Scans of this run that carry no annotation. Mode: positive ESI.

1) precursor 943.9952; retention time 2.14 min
329.8828 = 930
480.4646 = 1581
481.5122 = 1721
485.2185 = 1628
508.0016 = 1302
525.9213 = 1628
526.7706 = 1488
575.1827 = 1395
612.7121 = 1488
632.6472 = 744
658.9317 = 1860
659.3405 = 837
675.9927 = 1860
687.2686 = 1860
695.5322 = 1488
703.6445 = 1721
707.4669 = 1907
718.2383 = 2418
729.8115 = 1442
759.1517 = 790
849.2377 = 976
880.6228 = 1395
901.2609 = 1534
902.0080 = 744
909.6936 = 1767
919.1488 = 1209
928.8167 = 1349
943.9918 = 9999

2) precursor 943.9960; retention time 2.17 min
50.9882 = 759
234.9007 = 1329
295.1338 = 1836
341.2063 = 3037
372.2151 = 1456
389.6795 = 1898
442.9990 = 3227
451.9626 = 2912
498.9803 = 2405
560.8337 = 2152
572.8032 = 1582
576.7971 = 1456
586.7295 = 2973
586.8838 = 2722
589.7659 = 2595
629.8018 = 443
657.9867 = 1266
682.2529 = 1202
781.6907 = 1582
869.4011 = 1456
902.0377 = 1645
925.3138 = 570
943.9955 = 9999

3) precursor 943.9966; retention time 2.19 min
175.9837 = 2118
270.9235 = 2118
353.0648 = 3000
398.6729 = 1235
442.4754 = 2763
452.4957 = 2293
454.8570 = 1705
507.0552 = 1941
507.4766 = 1471
537.0894 = 2705
611.9336 = 2470
629.0176 = 1705
658.2775 = 1352
673.0303 = 1588
678.0120 = 1824
709.7817 = 1824
787.6112 = 1588
789.9702 = 1529
790.9774 = 1059
802.9905 = 1529
841.3327 = 529
902.0074 = 2353
922.0167 = 1177
926.8458 = 1117
940.9446 = 1705
943.9938 = 9999

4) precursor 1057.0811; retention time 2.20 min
114.0996 = 1265
136.0725 = 5771
139.1275 = 2727
299.9297 = 1383
428.4994 = 1383
483.9127 = 1817
640.6165 = 1146
675.9974 = 1344
694.0786 = 1146
700.7486 = 1146
714.6898 = 1660
762.0715 = 1225
765.5479 = 1106
817.1296 = 1106
842.5281 = 1501
846.2759 = 1462
854.6166 = 1344
869.8233 = 1265
894.3128 = 1146
896.7548 = 1225
902.0015 = 1225
916.2903 = 1028
942.2272 = 1817
943.9951 = 9999
944.9970 = 2331
947.1334 = 1146
947.2252 = 1146
979.9443 = 2174

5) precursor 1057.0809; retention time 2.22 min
77.9465 = 1428
136.0772 = 9999
419.3285 = 3742
435.6858 = 1769
457.4713 = 1496
748.7350 = 2654
764.6396 = 1769
789.9982 = 2041
801.9474 = 1632
809.5916 = 2176
840.9460 = 2925
886.9357 = 1700
894.5153 = 1904
898.0368 = 1496
902.0434 = 3130
943.8531 = 1904
943.9733 = 7280
943.9979 = 9389
944.9485 = 2722
945.0036 = 3674
945.1193 = 1837
945.9639 = 2109
946.4230 = 2313
946.4843 = 2176
949.0516 = 1904
973.3698 = 1565
1007.9927 = 2245
1021.9045 = 1496

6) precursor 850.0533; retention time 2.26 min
155.9717 = 2115
221.9401 = 2163
256.9720 = 2500
432.3480 = 769
432.9856 = 1490
434.9426 = 1394
447.9939 = 1827
451.9414 = 1778
471.9690 = 1634
499.7853 = 1587
528.8785 = 2019
543.9379 = 1106
616.8277 = 1346
619.7327 = 2019
642.7293 = 1153
648.9406 = 2212
655.9563 = 1922
675.9712 = 1922
677.0331 = 1778
694.9863 = 2212
713.0522 = 1297
771.5183 = 2500
805.7454 = 1153
807.3224 = 961
807.9938 = 9999
808.4256 = 1587
808.9011 = 721
809.0054 = 1443

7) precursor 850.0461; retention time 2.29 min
203.0569 = 1542
299.0618 = 2488
300.9510 = 1692
313.1993 = 2536
318.9173 = 2289
328.8389 = 2339
388.9726 = 1592
460.9732 = 1443
483.9785 = 1244
515.9908 = 1194
536.7253 = 1144
539.0287 = 1194
583.9511 = 1244
623.1414 = 1990
668.8856 = 1741
671.4464 = 1891
675.9822 = 1045
676.9658 = 1791
711.6392 = 1542
739.8358 = 1194
741.0489 = 1393
754.7927 = 895
807.5827 = 1791
808.0082 = 9999
808.0805 = 1990
808.9830 = 2685
824.1887 = 1542
825.3261 = 945

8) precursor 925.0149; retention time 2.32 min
229.9288 = 333
321.9315 = 410
454.9383 = 467
565.9600 = 440
566.9596 = 471
677.9730 = 917
789.9897 = 1273
790.9937 = 467
922.0075 = 9999
922.8570 = 326
923.0127 = 2900
925.0212 = 346

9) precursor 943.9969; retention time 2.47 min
169.9814 = 3000
299.9262 = 2417
321.9491 = 3249
362.3815 = 2084
369.9796 = 3166
392.8958 = 3667
404.9886 = 3999
498.4955 = 2834
498.9800 = 3999
507.4810 = 3916
508.5262 = 4250
512.2493 = 3166
527.2500 = 1916
598.7804 = 2417
614.0919 = 3750
677.9704 = 2666
678.0482 = 3000
679.1422 = 5082
679.4119 = 2417
679.5727 = 3916
728.7252 = 1500
732.6796 = 3000
754.5790 = 2084
772.0156 = 2666
789.9701 = 2167
831.0879 = 2084
903.0657 = 4499
943.9935 = 9999

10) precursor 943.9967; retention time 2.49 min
107.9678 = 1085
226.9404 = 1981
291.2282 = 1368
337.0645 = 944
400.1965 = 566
407.3433 = 1698
426.3516 = 2358
455.8000 = 1368
492.7885 = 1132
523.9010 = 1650
545.9450 = 1179
565.9831 = 1933
577.7487 = 1462
669.7917 = 1321
680.0400 = 1132
680.5383 = 944
706.9532 = 849
717.0277 = 1792
802.7087 = 944
830.9964 = 707
902.0794 = 1462
925.9313 = 1179
936.0000 = 1132
943.9964 = 9999

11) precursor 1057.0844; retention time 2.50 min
101.8767 = 1223
116.8436 = 856
136.0747 = 3608
137.0669 = 1315
156.1930 = 1101
424.4058 = 887
479.1914 = 1131
504.8527 = 826
619.6732 = 917
669.3952 = 978
697.7699 = 1009
718.3074 = 1040
790.3676 = 1437
803.9441 = 612
823.9371 = 795
858.4205 = 1131
882.5312 = 1223
943.6637 = 612
943.9904 = 9999
944.0795 = 1131
944.1896 = 1254
944.9954 = 4067
946.0024 = 3059
1009.0106 = 826
1014.9432 = 673
1016.9352 = 795
1019.9396 = 1376
1021.9084 = 765

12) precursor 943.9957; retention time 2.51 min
175.0371 = 2174
338.2348 = 2010
384.1592 = 1793
388.7252 = 1359
395.4644 = 2553
429.0558 = 1359
440.8148 = 1522
442.4922 = 2119
451.4760 = 2336
479.5356 = 1250
498.4956 = 1793
555.9282 = 1359
574.7625 = 1631
639.9266 = 2391
684.6671 = 1848
691.0616 = 1684
706.7679 = 1848
723.3677 = 1467
744.7809 = 2934
770.8327 = 3205
867.9343 = 2553
897.7386 = 1467
902.0037 = 3315
922.0470 = 1413
922.1317 = 1631
926.0583 = 1141
941.7569 = 1631
943.9909 = 9999

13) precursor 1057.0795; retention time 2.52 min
136.0726 = 6645
138.0801 = 1323
139.0054 = 862
139.0406 = 1230
358.8741 = 1200
365.7424 = 923
369.0117 = 769
414.2656 = 1169
568.4622 = 1169
600.7741 = 984
750.9478 = 1261
769.9598 = 1046
786.6564 = 738
837.7054 = 1538
922.0358 = 1077
933.1766 = 1230
941.2378 = 738
941.6836 = 1108
942.9239 = 954
943.7491 = 769
943.9932 = 9999
944.0756 = 862
944.2934 = 984
944.9943 = 3230
946.9742 = 1077
947.4030 = 738
977.9641 = 1661
995.9846 = 1200

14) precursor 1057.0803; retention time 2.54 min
71.9698 = 858
105.8583 = 2052
132.0616 = 2052
136.0721 = 8915
137.0778 = 1455
280.9241 = 709
310.1177 = 1903
463.9091 = 858
474.2763 = 2239
574.6526 = 895
574.7863 = 1231
614.6741 = 1082
679.0436 = 1157
743.5810 = 2052
782.7592 = 1865
819.8628 = 1306
904.9928 = 1231
905.6216 = 1008
923.0868 = 1231
943.7430 = 1567
943.9929 = 9999
944.9978 = 4030
945.3823 = 1157
945.9585 = 821
946.3127 = 1008
1033.7473 = 821
1039.9575 = 895
1053.9775 = 709

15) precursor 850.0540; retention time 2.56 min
154.9964 = 3193
165.0179 = 2221
243.0353 = 3403
254.9690 = 2707
463.1422 = 2778
471.9690 = 1805
472.9597 = 1597
492.9344 = 2291
523.9648 = 1944
529.8172 = 1389
543.9611 = 1459
544.9271 = 1389
550.9090 = 1805
557.8635 = 1389
563.9536 = 1805
580.8913 = 2361
601.1987 = 1944
624.2249 = 2778
648.1447 = 1875
675.9751 = 2500
678.0277 = 1180
683.0017 = 1250
693.9949 = 2568
700.7225 = 3125
731.6943 = 1666
790.9777 = 2014
807.9999 = 9999
809.0000 = 4721

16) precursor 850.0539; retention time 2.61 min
107.9657 = 2585
134.9963 = 2856
155.0038 = 3469
194.0049 = 2176
236.9305 = 2722
250.8983 = 2993
254.8927 = 3198
254.9658 = 2788
404.8205 = 1904
411.9193 = 2788
460.9816 = 2245
509.7254 = 2517
523.9374 = 2654
543.9517 = 2925
544.1375 = 3332
547.3270 = 2041
617.6682 = 1904
628.8530 = 3130
656.9863 = 2313
661.9338 = 3061
662.9122 = 2654
675.9569 = 1904
676.9863 = 2041
695.9781 = 2176
785.6576 = 2245
807.9979 = 9999
808.7480 = 1904
809.0135 = 1972

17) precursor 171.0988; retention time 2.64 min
48.8271 = 510
90.8973 = 3264
114.0899 = 9999
152.0409 = 6020

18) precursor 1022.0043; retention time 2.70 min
133.9784 = 4606
158.9788 = 5292
413.2696 = 4411
450.9254 = 2254
507.7591 = 2942
519.9949 = 4314
560.5225 = 4902
611.0723 = 2744
619.8168 = 2059
633.8589 = 4902
640.7929 = 2646
685.2765 = 3039
688.8867 = 3725
706.0273 = 2646
730.6824 = 3235
744.5745 = 3039
758.4441 = 3823
777.8111 = 4902
789.6793 = 2451
832.0465 = 3137
833.9996 = 1960
899.0152 = 2059
910.7380 = 2646
940.9935 = 2844
943.9489 = 4314
943.9876 = 9999
944.0644 = 3530
944.9902 = 3628

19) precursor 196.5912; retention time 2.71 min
67.0260 = 5488
93.0616 = 6220
93.0831 = 6830
98.9093 = 1463
99.1093 = 4389
106.9938 = 5366
136.0760 = 7319
150.9078 = 4633
156.9606 = 4755
158.0016 = 1950
164.9053 = 5244
168.0821 = 5488
174.9683 = 9999
175.9652 = 5488
180.0813 = 6220
192.0664 = 5732
192.9142 = 4755

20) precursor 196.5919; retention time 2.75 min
74.0034 = 5331
92.0516 = 8832
93.0537 = 9501
111.0145 = 7831
115.0518 = 9999
116.1003 = 6664
132.9000 = 7499
156.9599 = 7001
167.0746 = 7997
183.0608 = 3833
193.0854 = 7001

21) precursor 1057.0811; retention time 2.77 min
71.9546 = 2123
136.0743 = 5205
137.0715 = 1712
140.0493 = 2397
237.2246 = 3562
243.1034 = 2192
269.1149 = 2261
317.1318 = 2944
319.9238 = 1849
556.5477 = 2397
655.0845 = 2329
746.5798 = 2739
762.8243 = 2261
779.3492 = 3357
803.8422 = 2602
843.8284 = 1644
853.0462 = 2123
922.8931 = 1781
936.5295 = 1712
943.9932 = 9999
944.1464 = 3012
944.6113 = 3081
944.9752 = 6782
945.0184 = 4177
946.0004 = 3562
948.7510 = 1849
975.0717 = 1576
1032.8643 = 1644

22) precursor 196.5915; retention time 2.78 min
86.9022 = 3610
93.0588 = 9999
115.0241 = 4074
118.0536 = 4443
120.9605 = 4167
127.0574 = 3703
134.9361 = 4074
138.9538 = 2685
139.0312 = 2407
139.0594 = 3982
141.0663 = 3982
144.9147 = 5927
147.9275 = 3610
151.0472 = 3703
156.9562 = 3239
162.9279 = 3889
165.0638 = 4167
166.0677 = 3332
167.0743 = 8979
168.0718 = 3889
174.9732 = 4167
178.0704 = 3982
178.9959 = 4628
191.0829 = 5463
192.0760 = 3425
194.0785 = 7221

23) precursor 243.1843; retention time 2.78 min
91.0530 = 3520
95.0947 = 4560
100.0448 = 3278
101.0246 = 3759
102.0916 = 7997
103.0956 = 4560
103.8833 = 4079
117.9563 = 4240
123.1163 = 7597
124.1231 = 3359
128.1099 = 4799
129.1004 = 3440
145.0484 = 9999
148.9678 = 2480
156.0935 = 3440
160.9877 = 2800
162.0754 = 3278
180.9798 = 2719
184.1721 = 1440
202.1032 = 5761
203.1050 = 3200

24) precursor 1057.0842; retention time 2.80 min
44.9771 = 1653
136.0736 = 6196
192.9392 = 1528
291.9353 = 1859
334.3552 = 1157
484.9557 = 1074
544.9042 = 1488
613.5304 = 1859
628.1299 = 1446
632.9028 = 1653
669.8643 = 1528
672.6954 = 1488
721.7205 = 1777
764.8109 = 1983
773.7714 = 1116
789.9653 = 1240
826.8195 = 1322
839.8101 = 1900
916.0261 = 1736
919.6500 = 1280
943.9568 = 3635
944.0006 = 9999
944.2758 = 1240
944.9899 = 1736
945.1384 = 1363
948.2555 = 1446
1000.6894 = 1446
1053.7072 = 1240

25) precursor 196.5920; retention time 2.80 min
77.9342 = 3457
92.0473 = 3457
93.0601 = 9189
94.0631 = 3676
104.0457 = 2793
115.0563 = 3015
116.0597 = 3015
116.1026 = 3969
120.9518 = 3530
128.0488 = 3308
141.0168 = 4043
141.0664 = 3235
142.8354 = 4118
156.9608 = 9633
165.0538 = 3088
166.0642 = 3381
167.0702 = 3161
168.0828 = 3530
169.0772 = 3530
178.0586 = 3969
179.0733 = 3530
180.0868 = 3381
182.0553 = 3235
190.7971 = 3015
193.0900 = 9999
194.0965 = 4118

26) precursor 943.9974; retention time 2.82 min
67.0358 = 3061
135.1328 = 1005
136.0669 = 1722
423.7707 = 1483
441.1245 = 1578
448.8876 = 1914
496.8886 = 1770
498.4782 = 1578
525.8940 = 1053
530.8992 = 1866
545.8569 = 1627
587.7329 = 1961
624.2798 = 1578
657.9767 = 1627
704.7327 = 1961
730.7098 = 1483
739.7927 = 2106
791.0116 = 1339
803.3351 = 1291
804.1307 = 765
847.9333 = 1578
881.9760 = 1053
882.0174 = 861
902.0062 = 1053
903.0007 = 1291
923.3898 = 957
927.4526 = 765
944.0013 = 9999

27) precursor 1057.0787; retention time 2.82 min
136.0716 = 5356
137.0787 = 2500
434.3452 = 1632
536.9007 = 1377
550.8252 = 1734
557.1776 = 1479
564.2848 = 1786
573.1702 = 1377
601.7897 = 1531
610.7234 = 1786
617.9852 = 1377
647.5827 = 1531
657.9614 = 1582
660.7263 = 1632
676.9712 = 2551
681.8062 = 1683
703.3438 = 1734
726.9056 = 1786
735.9595 = 1276
805.0679 = 1377
824.5318 = 1734
838.4838 = 1224
892.2017 = 1582
920.3321 = 1428
943.6214 = 2448
944.0003 = 9999
944.9849 = 2705
946.0160 = 3010

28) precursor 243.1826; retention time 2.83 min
52.9047 = 621
70.9167 = 452
95.0851 = 1511
97.0986 = 607
99.0440 = 635
102.0916 = 9999
103.0897 = 508
103.1200 = 763
105.0552 = 706
110.0960 = 805
114.0890 = 664
123.1175 = 1808
124.1187 = 847
128.1065 = 1653
133.0746 = 847
134.9617 = 593
147.0889 = 649
151.9341 = 551
155.0633 = 621
161.9489 = 339
170.9665 = 410
174.9187 = 649
184.1721 = 1313

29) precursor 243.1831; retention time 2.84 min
57.9777 = 738
58.0186 = 567
66.9266 = 620
68.9807 = 673
69.0551 = 660
76.9899 = 449
81.9647 = 580
85.1154 = 475
91.9841 = 752
95.0861 = 1042
96.0111 = 738
99.9870 = 462
101.9496 = 646
102.0535 = 726
102.0909 = 9999
103.0613 = 514
103.0924 = 1293
105.0693 = 435
108.0877 = 620
121.0962 = 462
121.9651 = 712
123.1154 = 5356
128.1096 = 1543
142.1249 = 594
184.1713 = 673
191.9753 = 369

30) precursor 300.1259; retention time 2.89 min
130.9091 = 4160
138.1339 = 4160
140.8958 = 2744
143.9747 = 3715
157.8891 = 4423
167.0645 = 2389
180.0840 = 3806
193.0912 = 3982
195.0848 = 4336
202.1051 = 3894
222.0943 = 4336
235.0684 = 2389
271.1187 = 9999
272.1338 = 2832

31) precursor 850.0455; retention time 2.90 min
134.9986 = 2734
145.9973 = 2812
161.0408 = 3750
175.9890 = 4140
184.9617 = 2812
276.9684 = 2500
339.9391 = 2812
382.0446 = 9999
398.9512 = 2578
433.9261 = 2344
456.0891 = 3047
460.9817 = 3047
476.0986 = 3437
478.7769 = 2422
492.7885 = 2656
543.9332 = 2578
545.7822 = 2578
551.0585 = 2422
615.8344 = 2734
673.7226 = 2734
676.0012 = 3828
682.0917 = 3203
701.7396 = 2422
730.0801 = 3203
806.6778 = 2890
807.9963 = 9765
810.1014 = 2812
813.2769 = 2890

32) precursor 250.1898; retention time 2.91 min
53.0597 = 1778
57.8974 = 593
95.0599 = 1937
95.0851 = 1621
102.0895 = 9999
103.8671 = 593
116.1074 = 9564
117.1084 = 1621
123.1168 = 8495
124.1199 = 1621
128.1061 = 3676
134.0706 = 1028
141.9566 = 1660
142.1213 = 1937
146.0743 = 1305
148.0220 = 1462
150.0289 = 1621
163.0017 = 1778
168.0641 = 1817
181.9129 = 1305
184.1735 = 1778

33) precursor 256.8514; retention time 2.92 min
100.0767 = 2142
101.9470 = 519
102.0922 = 9999
115.9503 = 2661
123.1152 = 2142
145.0494 = 5131
166.9436 = 2922
168.9632 = 2661
170.0126 = 2013
171.1044 = 2986
176.0445 = 3896
180.9183 = 1883
186.9566 = 3635
198.9091 = 2727
202.1164 = 1559
203.1165 = 2727
208.9328 = 3571
217.9317 = 2208
227.1414 = 2531
228.1353 = 2531
228.8995 = 3117

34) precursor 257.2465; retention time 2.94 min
46.0041 = 1904
75.9752 = 2164
102.0234 = 2295
102.0911 = 9999
103.0937 = 1775
107.0433 = 1775
108.0899 = 2208
110.9224 = 1385
115.0541 = 1904
123.1148 = 5971
124.1206 = 3679
128.1055 = 1948
142.1180 = 1904
145.0497 = 5800
158.9137 = 1688
170.0802 = 1991
175.0530 = 1904
179.9640 = 1341
184.9753 = 2337
198.1156 = 1559
202.1096 = 4934
203.1114 = 2337
204.1134 = 1817
227.1475 = 1472
228.1084 = 1861
245.1343 = 1428
245.1624 = 2337
254.9437 = 2424

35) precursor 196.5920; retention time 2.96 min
92.0500 = 3715
93.0567 = 9184
94.0619 = 926
105.0450 = 906
115.0535 = 1037
128.0491 = 896
139.0540 = 775
140.0620 = 1258
141.0692 = 1843
142.0706 = 1198
146.0614 = 725
152.0643 = 1117
155.0584 = 866
165.0658 = 1198
166.0652 = 2871
167.0726 = 9999
168.0808 = 3032
178.0658 = 1027
180.0793 = 2719
181.0844 = 1349
191.0844 = 906
192.0777 = 1400
193.0802 = 4118
194.0850 = 6362
195.0912 = 5385

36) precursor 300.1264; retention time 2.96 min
159.9063 = 1250
171.1696 = 1034
180.0762 = 1638
194.1909 = 646
195.0917 = 1551
198.8700 = 1379
204.0765 = 1422
216.9634 = 776
222.0856 = 1681
230.8098 = 1681
237.8599 = 1853
242.1055 = 1551
269.1152 = 733
271.1215 = 9999
272.1340 = 517

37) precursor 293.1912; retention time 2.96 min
51.9865 = 2307
63.9737 = 3313
95.0910 = 2367
99.0440 = 2959
101.0228 = 2780
102.0904 = 4792
106.1146 = 1361
118.9942 = 2307
121.0810 = 3076
122.9233 = 2425
123.1172 = 7514
124.1200 = 2722
145.0529 = 5268
160.0750 = 2367
174.0854 = 2839
181.0577 = 2307
202.1058 = 9999
202.9153 = 828
203.1053 = 1656
207.0299 = 2485
222.9377 = 1716
224.8854 = 2602
234.9435 = 2012
236.9001 = 2307
249.1896 = 1598

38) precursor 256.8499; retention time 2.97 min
49.9278 = 984
79.9253 = 1106
101.0207 = 942
102.0916 = 6313
103.1322 = 1188
123.1148 = 2663
128.1122 = 1885
145.0482 = 9999
148.0633 = 1434
160.9197 = 1476
162.0756 = 1311
162.9484 = 1721
184.1680 = 1639
200.9242 = 1763
202.1047 = 4711
203.1110 = 1434
204.1078 = 1721
206.0860 = 942
207.2562 = 1188
217.9260 = 1557
228.1279 = 2090
229.1467 = 1557
234.9496 = 1763
236.9491 = 1106
246.1326 = 1311

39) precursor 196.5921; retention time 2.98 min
92.0499 = 1422
93.0264 = 433
93.0575 = 9999
94.0599 = 508
115.0562 = 871
128.0496 = 1123
139.0551 = 417
140.0553 = 610
141.0686 = 893
146.0589 = 428
152.0643 = 796
165.0690 = 594
166.0649 = 3679
167.0726 = 8608
168.0775 = 1808
169.0643 = 444
169.0851 = 454
177.0537 = 428
178.0639 = 604
179.0692 = 652
180.0809 = 2257
181.0828 = 663
192.0716 = 775
193.0842 = 2771
194.0848 = 4047
195.0912 = 3503

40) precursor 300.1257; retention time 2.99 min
119.0201 = 1968
123.9093 = 2181
129.0620 = 1649
167.0902 = 2127
168.0796 = 3086
180.0814 = 1755
194.0798 = 3669
194.1047 = 2287
195.0959 = 1437
204.0877 = 3244
212.1123 = 1968
228.0662 = 2181
230.0905 = 904
242.0991 = 2127
265.8922 = 1595
271.1237 = 9999
272.1303 = 3935
273.1262 = 2181
274.0546 = 691

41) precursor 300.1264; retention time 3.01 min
101.1026 = 1215
102.0816 = 1493
116.0402 = 1146
116.1067 = 695
123.1196 = 1736
126.0498 = 1493
138.0590 = 1805
145.0539 = 1284
160.9523 = 1389
165.0714 = 1389
180.0839 = 1528
194.1185 = 1805
195.0874 = 1077
202.1049 = 1736
204.0847 = 1284
205.0669 = 1666
216.1166 = 1944
222.0882 = 660
227.1433 = 1389
245.1028 = 1180
256.0887 = 1459
260.9722 = 1528
271.1231 = 9999
272.1165 = 2673
272.8104 = 1771
273.3070 = 660
292.7823 = 1354
298.1604 = 1423

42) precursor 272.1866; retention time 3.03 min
46.0351 = 2827
99.0399 = 3379
102.0977 = 2619
117.0717 = 3242
118.0644 = 2690
123.1153 = 2827
130.8248 = 3103
135.0772 = 2619
141.1632 = 3103
144.1036 = 2690
144.1633 = 2690
146.0587 = 5170
147.0650 = 9726
153.0154 = 2966
155.0235 = 2690
160.0772 = 2966
161.0904 = 3999
162.0941 = 9999
173.0843 = 3447
175.0792 = 2895
176.1009 = 5517
177.1447 = 3034
184.9859 = 2759
187.0817 = 3103
188.1012 = 2759
194.8902 = 3654
198.1210 = 3103
236.0458 = 3171

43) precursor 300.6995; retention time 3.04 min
99.0433 = 2531
102.0907 = 915
116.1114 = 979
118.1142 = 1234
123.1167 = 3340
124.1190 = 1000
126.0520 = 1106
128.1085 = 915
136.0574 = 1106
143.0943 = 4296
145.0482 = 2766
156.1009 = 1021
168.0790 = 958
169.1117 = 1021
195.0847 = 958
202.1085 = 4660
203.1066 = 936
216.1275 = 1468
220.0788 = 1021
222.0870 = 936
227.1374 = 1511
245.1470 = 1575
254.0988 = 1553
256.1079 = 1021
271.1223 = 9999
272.1262 = 2297
273.1294 = 1255
291.8296 = 1021

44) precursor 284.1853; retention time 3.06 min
57.0750 = 1550
91.0511 = 1033
93.0697 = 1070
99.0479 = 1992
101.0216 = 1882
102.0897 = 2988
123.0843 = 1328
123.1188 = 2066
124.1244 = 1698
130.0202 = 1808
133.0654 = 922
143.0889 = 3838
144.0750 = 1255
145.0491 = 9999
146.0579 = 1623
147.0502 = 1476
156.0985 = 1992
202.1071 = 9555
203.1126 = 1439
204.1418 = 775
211.1366 = 2066
227.1535 = 1771
228.1233 = 2619
228.8092 = 922
245.1529 = 886
252.1705 = 1660
271.1300 = 1550
272.1305 = 1550

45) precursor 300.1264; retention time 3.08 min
75.9752 = 776
91.0550 = 1023
95.0851 = 917
102.0892 = 1799
118.9182 = 793
123.1151 = 1376
127.0575 = 811
141.0995 = 864
144.0942 = 987
145.0473 = 3174
159.0699 = 1393
180.0826 = 1323
193.0745 = 952
193.1245 = 952
194.0833 = 776
195.0738 = 882
195.0945 = 1217
202.0993 = 1269
203.1174 = 900
204.0822 = 829
216.1187 = 1958
222.0874 = 952
231.9906 = 952
244.1164 = 829
254.0906 = 1128
269.1067 = 1587
271.1222 = 9999
272.1297 = 2505

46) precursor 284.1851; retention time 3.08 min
45.9906 = 2671
99.0422 = 2944
101.0292 = 3767
102.0928 = 2329
121.0547 = 2534
123.1151 = 4658
131.0071 = 3012
132.9874 = 2807
143.0972 = 3425
144.0703 = 3081
145.0473 = 9315
170.0465 = 3081
202.1095 = 9999
203.1036 = 3152
226.0988 = 2054
227.1475 = 2876
228.1084 = 2807
228.1355 = 3357
242.1395 = 1644
260.3235 = 1301
272.9094 = 2261
284.1829 = 2807

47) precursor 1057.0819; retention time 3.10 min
107.9657 = 1037
136.0709 = 4772
137.0744 = 2116
163.0347 = 1535
467.3365 = 1494
474.2115 = 1577
524.5619 = 373
545.7777 = 2241
601.7846 = 1411
646.7167 = 1826
654.8812 = 1618
669.1431 = 1411
704.6426 = 830
744.2599 = 1660
775.0883 = 1286
788.7403 = 1909
817.1470 = 664
829.6373 = 1037
881.0126 = 1162
915.8932 = 705
920.6398 = 2656
943.9932 = 9999
944.9829 = 2946
945.9920 = 1245
947.7097 = 1079
1012.0225 = 1328
1022.9932 = 1120
1039.9067 = 498

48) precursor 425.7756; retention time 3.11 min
95.8552 = 1902
102.0938 = 2445
110.0917 = 2119
123.1087 = 2391
136.9039 = 2553
145.0500 = 4782
166.0653 = 1848
179.0120 = 2445
184.1314 = 5488
184.9617 = 2282
189.8634 = 2228
190.0702 = 1957
202.1071 = 9999
243.1416 = 2827
243.2029 = 1957
284.1910 = 2717
284.6882 = 5107
285.1849 = 4729
285.6947 = 2445
296.8699 = 2119
298.1951 = 2934
313.2275 = 2934
316.9193 = 2065
323.2362 = 2174
324.2197 = 3152
325.7207 = 2771
341.2358 = 2336
367.2531 = 3586

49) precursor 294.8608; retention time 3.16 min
99.0434 = 2739
100.0488 = 2329
102.0919 = 5546
115.0370 = 3220
123.1141 = 9931
124.1164 = 3152
128.1095 = 2466
140.1388 = 2466
141.1254 = 2397
143.0983 = 4384
144.0750 = 5205
144.8644 = 3698
145.0514 = 7602
146.0476 = 2944
146.1224 = 2534
159.0624 = 2876
162.0751 = 2944
165.1048 = 3767
176.0893 = 3081
184.1728 = 3425
189.0716 = 2944
202.1081 = 9999
203.1136 = 4726
209.1256 = 2602
216.1320 = 3012
227.1376 = 2534
245.1466 = 2602
264.9130 = 3835

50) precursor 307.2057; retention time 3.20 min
64.0294 = 1766
99.0428 = 2330
99.0677 = 1692
102.0153 = 1766
102.0908 = 2968
115.0401 = 2820
116.1066 = 4887
117.1112 = 2293
123.1165 = 9999
124.1154 = 3420
145.0480 = 6201
159.0636 = 4323
162.0730 = 1766
174.0852 = 2030
190.0911 = 1954
194.0937 = 1804
200.1400 = 2106
202.1077 = 5600
203.1060 = 1766
204.1105 = 1766
205.1069 = 1766
209.0307 = 1918
216.1211 = 6166
217.1303 = 1730
217.9876 = 2068
228.1203 = 3044
229.1225 = 1880
272.1469 = 2030

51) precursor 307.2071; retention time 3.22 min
80.9087 = 1030
95.1006 = 935
95.9546 = 954
98.9786 = 1069
99.0441 = 1640
102.0930 = 2959
108.0485 = 935
110.0959 = 1145
115.0380 = 1488
116.1059 = 9999
123.1153 = 2290
128.1051 = 2500
139.0360 = 935
145.0479 = 6010
146.0575 = 935
151.0375 = 1164
159.0650 = 3625
160.0699 = 1050
163.0805 = 992
174.0748 = 973
189.1565 = 992
200.1504 = 1985
202.0758 = 1126
202.1074 = 6352
203.0853 = 1011
216.1208 = 1470
217.1255 = 973
235.0624 = 935

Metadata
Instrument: maXis
Study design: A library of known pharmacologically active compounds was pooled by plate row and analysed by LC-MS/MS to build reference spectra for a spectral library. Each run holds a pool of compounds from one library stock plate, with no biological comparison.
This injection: extract: methanol; dose: 10 µM; run type: standard
Data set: NIH Pharmacologically Active Library
